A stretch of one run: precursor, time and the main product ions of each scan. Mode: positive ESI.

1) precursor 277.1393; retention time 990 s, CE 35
98.001:951
99.063:28
163.063:14
180.076:18
260.100:1000
261.204:64

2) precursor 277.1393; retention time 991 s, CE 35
98.004:1000
99.075:27
162.845:11
180.053:23
260.069:909
261.062:64

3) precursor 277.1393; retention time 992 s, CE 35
98.036:1000
99.079:19
162.937:12
180.098:17
260.067:998
261.130:83

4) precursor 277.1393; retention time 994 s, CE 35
97.947:948
99.047:21
145.075:10
162.975:15
179.983:21
242.221:13
260.116:1000
261.096:75

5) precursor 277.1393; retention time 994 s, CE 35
97.991:968
99.073:22
163.051:20
180.095:22
242.147:12
260.001:1000
261.122:56

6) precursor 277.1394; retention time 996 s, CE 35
98.006:960
99.095:21
162.966:19
180.179:23
242.208:14
260.107:1000
261.223:56

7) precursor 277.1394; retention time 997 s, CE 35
98.012:957
99.007:23
162.933:19
180.053:24
242.205:12
260.089:1000
261.193:63

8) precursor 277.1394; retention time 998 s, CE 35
97.993:1000
99.087:19
162.967:27
179.960:23
242.255:11
260.105:993
261.212:61

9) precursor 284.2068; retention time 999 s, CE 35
239.136:1000
240.187:88

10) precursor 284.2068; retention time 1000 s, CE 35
239.144:1000
240.156:87

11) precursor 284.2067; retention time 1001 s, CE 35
239.167:1000
240.188:68

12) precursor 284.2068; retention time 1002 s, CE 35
239.157:1000
240.113:70

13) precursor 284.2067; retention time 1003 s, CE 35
239.096:1000
240.156:81

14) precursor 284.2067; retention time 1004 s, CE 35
239.151:1000
240.165:79

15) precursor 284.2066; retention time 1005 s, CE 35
239.085:1000
240.197:94

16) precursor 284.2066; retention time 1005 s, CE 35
239.099:1000
240.122:96

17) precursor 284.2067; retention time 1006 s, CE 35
239.081:1000
240.094:83

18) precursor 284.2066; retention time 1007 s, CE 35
239.169:1000
240.236:96

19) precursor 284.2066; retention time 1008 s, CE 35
239.160:1000
240.268:91

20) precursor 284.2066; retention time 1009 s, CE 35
239.133:1000
240.139:89

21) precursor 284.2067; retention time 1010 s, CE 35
239.076:1000
240.214:76

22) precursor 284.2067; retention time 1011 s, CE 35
239.126:1000
240.176:86

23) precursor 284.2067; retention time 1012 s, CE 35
239.089:1000
240.195:101

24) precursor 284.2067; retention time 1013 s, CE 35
239.192:1000
240.158:94

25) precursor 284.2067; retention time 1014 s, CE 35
239.096:1000
240.202:74

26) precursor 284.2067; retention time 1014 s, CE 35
239.092:1000
240.104:85

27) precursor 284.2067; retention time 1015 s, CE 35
239.142:1000
240.233:100

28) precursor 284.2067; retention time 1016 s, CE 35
239.103:1000
240.183:99

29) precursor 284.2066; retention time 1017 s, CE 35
239.144:1000
240.231:90

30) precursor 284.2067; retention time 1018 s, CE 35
239.159:1000
240.136:84

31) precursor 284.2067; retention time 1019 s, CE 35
239.071:1000
240.198:71

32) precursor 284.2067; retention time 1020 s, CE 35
239.177:1000
240.147:93

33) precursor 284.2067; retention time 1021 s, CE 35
239.136:1000
240.067:82

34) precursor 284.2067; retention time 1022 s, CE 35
239.167:1000
240.268:92

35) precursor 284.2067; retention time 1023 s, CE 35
239.145:1000
240.197:89

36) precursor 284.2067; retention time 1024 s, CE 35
239.144:1000
240.150:69

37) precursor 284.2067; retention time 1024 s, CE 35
239.098:1000
240.180:81

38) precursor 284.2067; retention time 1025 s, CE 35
239.113:1000
240.100:69

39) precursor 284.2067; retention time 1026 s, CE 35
239.160:1000
240.244:69

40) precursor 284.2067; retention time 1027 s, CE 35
239.141:1000
240.044:87

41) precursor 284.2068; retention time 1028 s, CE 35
239.120:1000
240.111:78

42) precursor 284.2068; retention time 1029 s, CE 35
239.086:1000
240.113:77

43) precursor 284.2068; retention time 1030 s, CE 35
239.133:1000
240.082:76

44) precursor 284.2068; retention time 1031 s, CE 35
239.104:1000
240.099:81

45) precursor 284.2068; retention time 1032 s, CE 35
239.145:1000
240.136:85

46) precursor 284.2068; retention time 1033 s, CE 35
239.082:1000
240.098:71

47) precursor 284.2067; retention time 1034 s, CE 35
239.099:1000
240.210:83

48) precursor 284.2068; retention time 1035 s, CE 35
239.099:1000
240.073:70

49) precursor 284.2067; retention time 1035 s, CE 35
239.141:1000
240.076:87

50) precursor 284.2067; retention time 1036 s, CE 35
239.196:1000
240.240:83

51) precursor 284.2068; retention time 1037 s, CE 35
239.111:1000
240.178:84

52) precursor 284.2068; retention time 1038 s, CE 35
239.161:1000
240.132:80

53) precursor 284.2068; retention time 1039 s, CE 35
239.138:1000
240.158:68

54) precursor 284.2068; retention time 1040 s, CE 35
239.140:1000
240.213:91

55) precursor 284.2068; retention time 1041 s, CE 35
239.155:1000
240.160:82

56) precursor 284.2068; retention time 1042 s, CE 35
239.161:1000
240.132:67

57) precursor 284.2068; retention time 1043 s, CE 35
239.144:1000
240.105:85

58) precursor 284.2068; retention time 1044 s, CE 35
239.140:1000
240.183:77

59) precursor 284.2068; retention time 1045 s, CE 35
239.100:1000
240.168:94

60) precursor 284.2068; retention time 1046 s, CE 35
239.168:1000
240.145:70

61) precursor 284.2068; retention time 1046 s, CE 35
239.128:1000
240.162:85

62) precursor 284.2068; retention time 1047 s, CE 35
239.150:1000
240.251:71

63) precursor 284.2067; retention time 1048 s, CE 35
239.130:1000
240.171:91

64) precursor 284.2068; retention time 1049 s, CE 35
239.169:1000
240.252:68

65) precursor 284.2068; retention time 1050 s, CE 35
239.145:1000
240.176:98

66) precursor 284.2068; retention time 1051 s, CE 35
239.134:1000
240.205:88
266.962:11

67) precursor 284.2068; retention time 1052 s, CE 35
239.140:1000
240.167:79
267.069:26

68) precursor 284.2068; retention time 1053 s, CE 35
239.195:1000
240.148:84
267.032:38

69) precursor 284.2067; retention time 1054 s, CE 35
239.126:1000
240.096:83
267.078:71

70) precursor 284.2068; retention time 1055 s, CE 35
239.145:1000
240.100:69
267.008:97

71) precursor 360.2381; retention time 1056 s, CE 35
105.050:18
122.101:92
133.048:26
239.068:1000
240.176:86

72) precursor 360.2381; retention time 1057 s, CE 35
105.109:23
122.040:84
133.128:24
177.154:10
239.096:1000
240.139:86

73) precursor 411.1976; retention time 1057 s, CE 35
203.137:10
232.111:57
259.122:20
281.111:40
294.977:455
296.034:18
394.124:1000
395.274:54

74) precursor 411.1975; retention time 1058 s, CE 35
232.252:41
258.893:29
281.113:31
295.016:477
296.140:18
366.857:16
394.033:1000
395.096:61

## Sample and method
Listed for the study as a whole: Lotus japonicus, blank sample
Instrument: LTQ-FT (Thermo Fisher Scientific)
Run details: organism: Lotus japonicus; tissue: flower; ecotype: MG-20
Study: Lotus japonicus flower metabolite analysis
